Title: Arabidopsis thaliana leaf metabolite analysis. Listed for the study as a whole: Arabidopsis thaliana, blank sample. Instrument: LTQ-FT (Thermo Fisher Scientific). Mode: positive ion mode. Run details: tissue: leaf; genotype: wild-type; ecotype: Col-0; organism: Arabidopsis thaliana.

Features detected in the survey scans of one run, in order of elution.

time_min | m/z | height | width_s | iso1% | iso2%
49.70 | 607.265 | 3.1e4 | 6 | - | -
49.70 | 376.042 | 2.1e4 | 5 | - | -
49.73 | 933.519 | 9.9e3 | 7 | - | -
49.75 | 917.487 | 1.8e4 | 15 | - | -
49.79 | 905.524 | 3.2e4 | 21 | 45 | -
49.79 | 873.497 | 1.5e4 | 15 | - | -
49.81 | 236.184 | 3.3e4 | 4 | - | -
49.81 | 1127.691 | 2.6e4 | 3 | - | -
49.81 | 1109.661 | 1.6e4 | 8 | - | -
49.82 | 1141.662 | 1.6e4 | 6 | - | -
49.82 | 845.444 | 1.5e4 | 10 | - | -
49.85 | 875.513 | 4.3e4 | 15 | 72 | -
49.85 | 841.471 | 3.5e4 | 12 | - | -
49.85 | 831.478 | 1.9e4 | 9 | - | -
49.87 | 862.501 | 2.0e4 | 10 | - | -
49.87 | 934.647 | 1.8e4 | 10 | - | -
49.87 | 904.510 | 1.7e4 | 8 | - | -
49.90 | 235.184 | 9.8e3 | 7 | - | -
49.98 | 236.184 | 3.3e4 | 5 | - | -
49.99 | 909.517 | 2.0e4 | 9 | - | -
50.02 | 1065.638 | 1.4e4 | 15 | - | -
50.02 | 309.993 | 1.3e4 | 19 | - | -
50.07 | 844.490 | 2.9e4 | 19 | - | -
50.08 | 1223.988 | 3.2e4 | 12 | - | -
50.08 | 610.293 | 2.9e4 | 17 | - | -
50.08 | 847.375 | 2.2e4 | 9 | - | -
50.10 | 311.995 | 4.7e4 | 30 | - | -
50.10 | 553.261 | 2.2e4 | 5 | - | -
50.10 | 307.996 | 1.6e4 | 17 | - | -
50.17 | 236.184 | 2.9e4 | 8 | - | -
50.19 | 309.004 | 2.9e4 | 15 | - | -
50.20 | 909.518 | 1.3e4 | 6 | - | -
50.22 | 917.487 | 4.2e4 | 10 | 57 | -
50.22 | 859.481 | 1.7e4 | 10 | - | -
50.22 | 643.587 | 1.6e4 | 6 | - | -
50.26 | 905.524 | 2.6e4 | 14 | - | -
50.28 | 611.287 | 3.2e4 | 27 | - | -
50.28 | 1256.532 | 2.1e4 | 10 | - | -
50.31 | 1123.778 | 9.7e3 | 8 | - | -
50.32 | 824.516 | 4.6e4 | 8 | - | -
50.35 | 1141.658 | 1.3e4 | 9 | - | -
50.37 | 829.504 | 1.2e4 | 7 | - | -
50.38 | 1221.989 | 2.4e4 | 13 | - | -
50.44 | 1081.611 | 2.6e4 | 9 | 62 | -
50.46 | 1255.535 | 4.2e4 | 5 | - | -
50.46 | 953.431 | 2.8e4 | 7 | - | -
50.46 | 377.041 | 2.4e4 | 21 | - | -
50.47 | 903.508 | 4.1e4 | 9 | - | -
50.47 | 875.513 | 3.5e4 | 7 | - | -
50.49 | 1119.726 | 3.0e4 | 41 | - | -
50.54 | 609.300 | 2.1e4 | 8 | - | -
50.57 | 1121.641 | 3.0e4 | 18 | - | -
50.57 | 1175.618 | 1.7e4 | 11 | - | -
50.64 | 610.267 | 1.5e4 | 12 | - | -
50.67 | 311.995 | 3.3e4 | 4 | - | -
50.67 | 1105.665 | 1.8e4 | 5 | - | -
50.67 | 376.042 | 1.8e4 | 12 | - | -
50.67 | 830.492 | 1.1e4 | 5 | - | -
50.68 | 824.515 | 3.7e4 | 4 | - | -
50.72 | 1081.610 | 2.7e4 | 18 | - | -
50.73 | 607.265 | 4.4e4 | 5 | - | -
50.73 | 1118.722 | 4.3e4 | 97 | - | -
50.73 | 236.184 | 3.9e4 | 8 | - | -
50.73 | 1125.631 | 2.3e4 | 15 | - | -
50.73 | 1219.992 | 1.8e4 | 14 | - | -
50.73 | 307.996 | 1.6e4 | 12 | - | -
50.73 | 311.998 | 1.3e4 | 9 | - | -
50.76 | 847.376 | 2.1e4 | 14 | - | -
50.76 | 379.039 | 2.1e4 | 27 | - | -
50.76 | 1123.317 | 1.1e4 | 8 | - | -
50.78 | 884.537 | 4.0e4 | 5 | - | -
50.78 | 912.531 | 3.2e4 | 7 | - | -
50.81 | 861.498 | 3.2e4 | 16 | 64 | -
50.81 | 311.001 | 3.1e4 | 17 | - | -
50.81 | 939.602 | 2.9e4 | 82 | - | -
50.81 | 905.466 | 2.3e4 | 6 | - | -
50.81 | 376.042 | 1.8e4 | 6 | - | -
50.81 | 1141.662 | 1.3e4 | 7 | - | -
50.82 | 236.184 | 3.6e4 | 5 | - | -
50.82 | 811.418 | 3.4e4 | 21 | - | -
50.82 | 309.993 | 1.1e4 | 5 | - | -
50.84 | 1121.642 | 2.8e4 | 13 | - | -
50.88 | 884.536 | 3.1e4 | 5 | - | -
50.90 | 934.646 | 2.7e4 | 41 | - | -
50.93 | 810.432 | 1.9e4 | 4 | - | -
50.94 | 643.588 | 1.7e4 | 11 | - | -
50.97 | 940.605 | 1.3e4 | 8 | - | -
51.09 | 828.485 | 3.6e4 | 6 | - | -
51.11 | 1103.704 | 3.7e4 | 5 | - | -
51.11 | 1178.524 | 2.5e4 | 5 | - | -
51.12 | 377.042 | 3.1e4 | 6 | - | -
51.12 | 1180.520 | 1.7e4 | 10 | - | -
51.14 | 1224.212 | 3.0e4 | 10 | 82 | -
51.14 | 379.038 | 2.2e4 | 5 | - | -
51.18 | 1211.658 | 2.5e4 | 12 | 140 | -
51.20 | 887.447 | 3.7e4 | 11 | - | -
51.20 | 821.496 | 1.6e4 | 7 | - | -
51.23 | 309.004 | 2.6e4 | 36 | - | -
51.24 | 861.496 | 2.7e4 | 14 | - | -
51.26 | 376.042 | 2.1e4 | 28 | - | -
51.27 | 643.588 | 2.0e4 | 7 | - | -
51.29 | 308.003 | 2.7e4 | 24 | - | -
51.29 | 1223.986 | 2.5e4 | 5 | - | -
51.30 | 1082.617 | 1.6e4 | 6 | - | -
51.33 | 309.993 | 1.1e4 | 12 | - | -
51.36 | 935.651 | 1.7e4 | 6 | - | -
51.36 | 307.996 | 1.0e4 | 6 | - | -
51.39 | 379.039 | 1.8e4 | 27 | - | -
51.41 | 611.287 | 3.6e4 | 12 | - | -
51.44 | 666.604 | 3.6e4 | 16 | 41 | -
51.44 | 236.185 | 2.4e4 | 5 | - | -
51.47 | 236.184 | 4.0e4 | 12 | - | -
51.50 | 609.264 | 3.3e4 | 11 | - | -
51.53 | 939.602 | 3.5e4 | 26 | 61 | -
51.53 | 889.491 | 3.4e4 | 8 | 40 | -
51.55 | 934.647 | 2.4e4 | 24 | - | -
51.58 | 610.268 | 1.3e4 | 11 | - | -
51.59 | 380.032 | 3.6e4 | 65 | - | -
51.62 | 378.039 | 1.2e4 | 10 | - | -
51.65 | 953.432 | 2.8e4 | 8 | - | -
51.67 | 236.184 | 3.2e4 | 21 | - | -
51.67 | 847.376 | 2.2e4 | 8 | - | -
51.67 | 1109.660 | 1.6e4 | 4 | - | -
51.67 | 309.993 | 9.8e3 | 10 | - | -
51.70 | 377.042 | 1.8e4 | 23 | - | -
51.76 | 1065.636 | 2.2e4 | 11 | - | -
51.76 | 1082.614 | 2.1e4 | 8 | - | -
51.79 | 875.512 | 3.3e4 | 7 | - | -
51.79 | 1127.691 | 1.7e4 | 21 | - | -
51.79 | 610.267 | 1.5e4 | 7 | - | -
51.79 | 311.997 | 9.9e3 | 8 | - | -
51.82 | 885.497 | 4.1e4 | 15 | 54 | -
51.85 | 308.003 | 2.3e4 | 16 | - | -
51.85 | 307.996 | 1.1e4 | 11 | - | -
51.88 | 1109.663 | 1.8e4 | 14 | - | -
51.92 | 811.920 | 1.2e4 | 6 | - | -
51.94 | 607.265 | 3.6e4 | 5 | - | -
51.94 | 437.237 | 1.0e4 | 5 | - | -
51.95 | 857.559 | 9.9e3 | 5 | - | -
52.00 | 827.492 | 4.0e4 | 13 | 61 | -
52.00 | 934.647 | 2.9e4 | 3 | - | -
52.02 | 376.042 | 1.8e4 | 21 | - | -
52.02 | 379.038 | 1.7e4 | 16 | - | -
52.03 | 608.268 | 1.8e4 | 5 | - | -
52.03 | 610.268 | 1.0e4 | 14 | - | -
52.05 | 965.543 | 1.1e4 | 13 | - | -
52.06 | 890.496 | 2.9e4 | 18 | - | -
52.09 | 653.572 | 9.8e3 | 16 | - | -
52.12 | 377.041 | 1.4e4 | 5 | - | -
52.15 | 235.178 | 2.1e4 | 11 | - | -
52.15 | 1109.667 | 1.6e4 | 4 | - | -
52.15 | 1105.668 | 1.5e4 | 13 | - | -
52.15 | 309.993 | 1.2e4 | 5 | - | -
52.17 | 861.497 | 3.8e4 | 20 | - | -
52.17 | 810.435 | 1.5e4 | 5 | - | -
52.20 | 786.460 | 2.3e4 | 7 | - | -
52.23 | 1123.781 | 1.4e4 | 8 | - | -
52.24 | 309.004 | 1.7e4 | 16 | - | -
52.33 | 236.184 | 3.3e4 | 6 | - | -
52.33 | 377.042 | 2.1e4 | 14 | - | -
52.38 | 901.471 | 4.6e4 | 15 | 40 | -
52.38 | 1122.644 | 2.5e4 | 18 | - | -
52.38 | 271.188 | 2.0e4 | 6 | - | -
52.38 | 610.268 | 1.0e4 | 16 | - | -
52.42 | 770.464 | 2.3e4 | 5 | - | -
52.42 | 873.476 | 2.1e4 | 10 | - | -
52.42 | 769.532 | 1.5e4 | 5 | - | -
52.45 | 764.503 | 1.4e4 | 5 | - | -
52.48 | 769.461 | 4.5e4 | 12 | - | -
52.50 | 236.184 | 3.6e4 | 7 | - | -
52.50 | 1065.637 | 2.0e4 | 19 | - | -
52.50 | 376.031 | 9.4e3 | 6 | - | -
52.51 | 831.457 | 3.4e4 | 37 | - | -
52.53 | 376.042 | 1.4e4 | 22 | - | -
52.54 | 1121.641 | 3.6e4 | 43 | 70 | -
52.56 | 1081.611 | 3.3e4 | 15 | - | -
52.56 | 586.455 | 2.6e4 | 15 | - | -
52.56 | 861.498 | 1.8e4 | 6 | - | -
52.57 | 889.529 | 4.3e4 | 11 | 48 | -
52.57 | 766.478 | 3.3e4 | 28 | - | -
52.59 | 770.465 | 2.8e4 | 19 | - | -
52.59 | 609.264 | 2.6e4 | 31 | - | -
52.59 | 743.434 | 2.3e4 | 22 | - | -
52.59 | 309.004 | 1.8e4 | 7 | - | -
52.59 | 1105.667 | 1.4e4 | 5 | - | -
52.70 | 766.979 | 3.6e4 | 42 | - | -
52.70 | 377.042 | 1.8e4 | 5 | - | -
52.77 | 1357.784 | 2.8e4 | 19 | - | -
52.77 | 772.496 | 2.6e4 | 27 | - | -
52.79 | 309.004 | 1.7e4 | 19 | - | -
52.80 | 767.481 | 2.0e4 | 15 | - | -
52.82 | 311.001 | 1.9e4 | 13 | - | -
52.86 | 393.229 | 3.4e4 | 40 | - | -
52.86 | 607.265 | 2.3e4 | 33 | - | -
52.88 | 953.438 | 3.7e4 | 14 | - | -
52.88 | 1123.579 | 1.7e4 | 5 | - | -
52.89 | 1140.655 | 3.9e4 | 14 | - | -
52.97 | 832.461 | 2.3e4 | 17 | - | -
52.98 | 236.184 | 3.7e4 | 8 | - | -
52.98 | 766.477 | 2.8e4 | 9 | - | -
52.98 | 377.042 | 1.3e4 | 11 | - | -
53.00 | 1184.165 | 2.6e4 | 19 | - | -
53.03 | 975.603 | 1.3e4 | 9 | - | -
53.04 | 889.529 | 3.2e4 | 17 | 60 | -
53.06 | 1065.637 | 2.2e4 | 7 | - | -
53.07 | 832.460 | 1.5e4 | 6 | - | -
53.09 | 769.461 | 3.0e4 | 10 | - | -
53.09 | 1127.688 | 1.9e4 | 9 | - | -
53.12 | 1082.614 | 2.4e4 | 68 | - | -
53.13 | 861.497 | 2.0e4 | 6 | - | -
53.13 | 1106.670 | 1.3e4 | 8 | - | -
53.18 | 945.519 | 4.2e4 | 8 | 51 | -
53.18 | 891.507 | 2.5e4 | 13 | - | -
53.21 | 1124.782 | 9.9e3 | 5 | - | -
53.22 | 379.039 | 1.4e4 | 12 | - | -
53.24 | 811.418 | 2.6e4 | 27 | - | -
53.27 | 236.184 | 3.5e4 | 13 | - | -
53.29 | 377.041 | 1.7e4 | 6 | - | -
53.29 | 769.462 | 1.5e4 | 8 | - | -
53.30 | 271.188 | 1.5e4 | 7 | - | -
53.32 | 1123.583 | 9.2e3 | 5 | - | -
53.33 | 953.422 | 1.8e4 | 5 | - | -
53.33 | 378.039 | 1.7e4 | 11 | - | -
53.36 | 825.476 | 2.2e4 | 11 | - | -
53.36 | 379.039 | 1.6e4 | 5 | - | -
53.38 | 1105.669 | 2.2e4 | 16 | - | -
53.41 | 940.607 | 1.5e4 | 5 | - | -
53.47 | 939.602 | 2.1e4 | 54 | - | -
53.50 | 271.188 | 1.8e4 | 25 | - | -
53.51 | 377.041 | 2.3e4 | 4 | - | -
53.51 | 311.996 | 2.1e4 | 7 | - | -
53.54 | 1102.700 | 2.7e4 | 5 | - | -
53.54 | 889.529 | 2.0e4 | 10 | - | -
53.54 | 610.293 | 7.7e3 | 7 | - | -
53.60 | 890.530 | 8.7e3 | 5 | - | -
53.65 | 1127.690 | 1.8e4 | 16 | - | -
53.65 | 378.039 | 1.3e4 | 26 | - | -
53.68 | 376.040 | 3.8e4 | 4 | - | -
53.68 | 873.476 | 1.1e4 | 9 | - | -
53.70 | 235.183 | 3.0e4 | 6 | - | -
53.71 | 236.185 | 2.9e4 | 5 | - | -
53.73 | 1081.678 | 1.4e4 | 8 | - | -
53.74 | 770.489 | 1.5e4 | 5 | - | -
53.79 | 311.995 | 3.1e4 | 5 | - | -
53.79 | 376.042 | 1.5e4 | 12 | - | -
53.79 | 271.188 | 1.3e4 | 6 | - | -
53.80 | 1141.658 | 1.9e4 | 9 | - | -
53.83 | 891.508 | 2.2e4 | 13 | - | -
53.83 | 377.041 | 1.5e4 | 16 | - | -
53.83 | 307.996 | 6.8e3 | 6 | - | -
53.85 | 1065.636 | 1.9e4 | 36 | - | -
53.92 | 379.038 | 1.2e4 | 5 | - | -
54.00 | 917.523 | 2.5e4 | 10 | - | -
54.04 | 236.184 | 3.1e4 | 7 | - | -
54.04 | 1105.666 | 1.7e4 | 8 | - | -
54.04 | 271.188 | 1.6e4 | 18 | - | -
54.04 | 1065.635 | 1.3e4 | 14 | - | -
54.08 | 508.369 | 1.9e4 | 11 | - | -
54.09 | 309.993 | 1.3e4 | 21 | - | -
54.11 | 311.001 | 2.0e4 | 16 | - | -
54.11 | 1125.744 | 1.2e4 | 9 | - | -
54.18 | 236.184 | 2.8e4 | 6 | - | -
54.18 | 1102.700 | 2.4e4 | 5 | - | -
54.18 | 1109.663 | 1.4e4 | 12 | 94 | -
54.21 | 769.486 | 1.9e4 | 18 | - | -
54.24 | 813.476 | 1.9e4 | 5 | - | -
54.26 | 311.995 | 3.7e4 | 29 | - | -
54.27 | 236.184 | 3.3e4 | 10 | - | -
54.27 | 1105.668 | 1.9e4 | 8 | - | -
54.29 | 810.436 | 8.9e3 | 8 | - | -
54.30 | 610.293 | 1.6e4 | 5 | - | -
54.32 | 1065.638 | 1.7e4 | 8 | - | -
54.32 | 377.041 | 1.4e4 | 14 | - | -
54.35 | 889.529 | 2.2e4 | 10 | 55 | -
54.35 | 1123.777 | 9.6e3 | 8 | - | -
54.36 | 376.042 | 1.5e4 | 10 | - | -
54.38 | 607.265 | 2.8e4 | 11 | - | -
54.38 | 947.571 | 2.2e4 | 26 | - | -
54.38 | 947.535 | 8.1e3 | 10 | - | -
54.39 | 611.287 | 2.9e4 | 25 | - | -
54.39 | 666.604 | 1.4e4 | 13 | - | -
54.39 | 814.986 | 1.3e4 | 13 | - | -
54.43 | 610.268 | 8.5e3 | 15 | - | -
54.43 | 309.994 | 8.2e3 | 8 | - | -
54.44 | 236.184 | 4.4e4 | 6 | - | -
54.46 | 311.995 | 4.0e4 | 17 | - | -
54.46 | 311.001 | 1.9e4 | 13 | - | -
54.46 | 379.039 | 1.9e4 | 25 | - | -
54.46 | 918.528 | 1.6e4 | 14 | - | -
54.46 | 1127.691 | 1.6e4 | 12 | - | -
54.47 | 607.265 | 2.5e4 | 8 | - | -
54.47 | 965.618 | 1.1e4 | 12 | - | -
54.49 | 378.039 | 8.5e3 | 11 | - | -
54.53 | 917.524 | 2.8e4 | 9 | - | -
54.53 | 953.432 | 1.5e4 | 10 | - | -
54.53 | 948.574 | 1.2e4 | 12 | - | -
54.56 | 1101.697 | 3.4e4 | 5 | - | -
54.61 | 271.188 | 1.9e4 | 17 | - | -
54.61 | 651.366 | 1.4e4 | 8 | - | -
54.67 | 1105.668 | 2.2e4 | 32 | - | -
54.67 | 1124.780 | 1.4e4 | 9 | - | -
54.72 | 1122.644 | 2.8e4 | 15 | - | -
54.72 | 378.039 | 6.4e3 | 12 | - | -
54.73 | 236.185 | 2.2e4 | 9 | - | -
54.75 | 1125.632 | 1.9e4 | 5 | - | -
54.75 | 377.042 | 1.2e4 | 9 | - | -
54.76 | 821.908 | 1.0e4 | 7 | - | -
54.76 | 1123.578 | 9.5e3 | 9 | - | -
54.78 | 236.184 | 3.0e4 | 15 | - | -
54.78 | 889.528 | 2.1e4 | 7 | - | -
54.82 | 1239.537 | 1.8e4 | 11 | - | -
54.84 | 271.188 | 2.9e4 | 12 | - | -
54.85 | 1109.662 | 2.0e4 | 11 | - | -
54.85 | 307.995 | 7.4e3 | 8 | - | -
54.91 | 235.182 | 3.6e4 | 7 | - | -
54.93 | 1140.656 | 4.6e4 | 8 | 35 | -
54.93 | 953.443 | 2.1e4 | 8 | - | -
54.93 | 271.190 | 9.0e3 | 7 | - | -
54.94 | 814.988 | 2.0e4 | 5 | - | -
54.94 | 1110.665 | 1.3e4 | 7 | - | -
54.96 | 271.188 | 3.3e4 | 16 | - | -
54.97 | 311.995 | 1.0e4 | 13 | - | -
55.01 | 607.266 | 2.7e4 | 5 | - | -
55.05 | 512.273 | 2.1e4 | 6 | - | -
55.05 | 1118.725 | 1.5e4 | 6 | 77 | -
55.07 | 1101.698 | 2.9e4 | 7 | - | -
55.09 | 235.181 | 1.7e4 | 5 | - | -
55.09 | 354.319 | 6.4e3 | 9 | - | -
55.09 | 1103.705 | 6.3e3 | 6 | - | -
55.12 | 307.996 | 2.5e3 | 9 | - | -
55.17 | 1139.654 | 4.6e4 | 14 | - | -
55.21 | 421.922 | 3.4e4 | 6 | - | -
55.21 | 383.966 | 1.0e4 | 9 | - | -
55.23 | 607.267 | 3.5e4 | 5 | 29 | -
55.23 | 405.948 | 1.5e4 | 4 | - | -
55.23 | 309.998 | 7.8e3 | 10 | - | -
55.41 | 339.976 | 1.2e3 | 8 | - | -
55.43 | 346.010 | 1.2e3 | 10 | - | -
55.53 | 848.371 | 4.6e4 | 7 | 36 | -
55.53 | 818.413 | 4.0e4 | 7 | 84 | -
55.55 | 810.890 | 1.9e4 | 7 | - | -
55.56 | 811.391 | 7.6e3 | 5 | - | -
55.62 | 265.953 | 1.8e4 | 8 | - | -
55.64 | 311.994 | 2.2e4 | 4 | - | -
55.67 | 265.954 | 2.4e4 | 15 | - | -
55.67 | 810.888 | 1.1e4 | 6 | - | -
55.69 | 311.995 | 2.7e4 | 16 | - | -
55.69 | 267.951 | 2.5e4 | 11 | - | -
55.69 | 1104.707 | 1.0e4 | 7 | - | -
55.72 | 1002.390 | 8.7e3 | 7 | - | -
55.72 | 1140.691 | 8.2e3 | 7 | - | -
55.72 | 1102.651 | 7.8e3 | 9 | - | -
55.74 | 553.930 | 1.2e4 | 13 | - | -
55.74 | 610.268 | 8.6e3 | 15 | - | -
55.77 | 309.993 | 5.5e3 | 11 | - | -
55.78 | 810.889 | 1.1e4 | 18 | - | -
55.78 | 609.310 | 6.4e3 | 16 | - | -
55.78 | 307.996 | 6.2e3 | 11 | - | -
55.88 | 810.319 | 3.7e3 | 7 | - | -
55.89 | 1001.891 | 1.0e4 | 34 | - | -
55.92 | 309.993 | 5.2e3 | 5 | - | -
55.92 | 609.231 | 3.9e3 | 7 | - | -
55.94 | 311.996 | 1.3e4 | 8 | - | -
55.94 | 849.374 | 9.3e3 | 5 | - | -
55.94 | 1139.599 | 8.8e3 | 6 | - | -
55.94 | 1142.660 | 7.4e3 | 6 | - | -
55.95 | 830.395 | 1.1e4 | 32 | - | -
55.95 | 840.385 | 9.1e3 | 12 | - | -
55.95 | 397.212 | 4.8e3 | 5 | - | -
55.97 | 647.237 | 2.8e4 | 21 | - | -
55.97 | 267.951 | 1.9e4 | 22 | - | -
55.97 | 821.908 | 9.5e3 | 26 | - | -
55.99 | 848.371 | 1.9e4 | 18 | 75 | -
55.99 | 1101.649 | 6.0e3 | 7 | - | -
56.00 | 840.886 | 1.2e4 | 16 | - | -
56.02 | 310.002 | 2.3e4 | 5 | - | -
56.05 | 265.954 | 1.7e4 | 7 | - | -
56.05 | 821.406 | 1.5e4 | 15 | - | -
56.21 | 265.955 | 3.3e3 | 5 | - | -
56.22 | 307.996 | 5.3e3 | 12 | - | -
56.24 | 840.385 | 6.8e3 | 5 | - | -
56.25 | 267.951 | 2.1e4 | 11 | - | -
56.25 | 625.277 | 1.1e4 | 14 | - | -
56.25 | 811.388 | 7.8e3 | 24 | - | -
56.27 | 265.954 | 2.1e4 | 19 | - | -
56.32 | 810.888 | 1.4e4 | 13 | - | -
56.33 | 808.403 | 1.4e4 | 8 | - | -
56.37 | 311.001 | 9.9e3 | 20 | - | -
56.40 | 311.996 | 2.5e4 | 6 | - | -
56.40 | 608.269 | 1.2e4 | 21 | - | -
56.40 | 235.181 | 5.2e3 | 5 | - | -
56.41 | 267.951 | 1.9e4 | 6 | - | -
56.41 | 269.948 | 7.9e3 | 4 | - | -
56.43 | 830.397 | 7.1e3 | 5 | - | -
56.43 | 609.325 | 3.8e3 | 15 | - | -
56.44 | 647.238 | 1.4e4 | 17 | - | -
56.46 | 267.951 | 1.6e4 | 7 | - | -
56.48 | 821.909 | 1.2e4 | 17 | - | -
56.48 | 1002.393 | 1.0e4 | 16 | - | -
56.51 | 953.427 | 1.7e4 | 18 | - | -
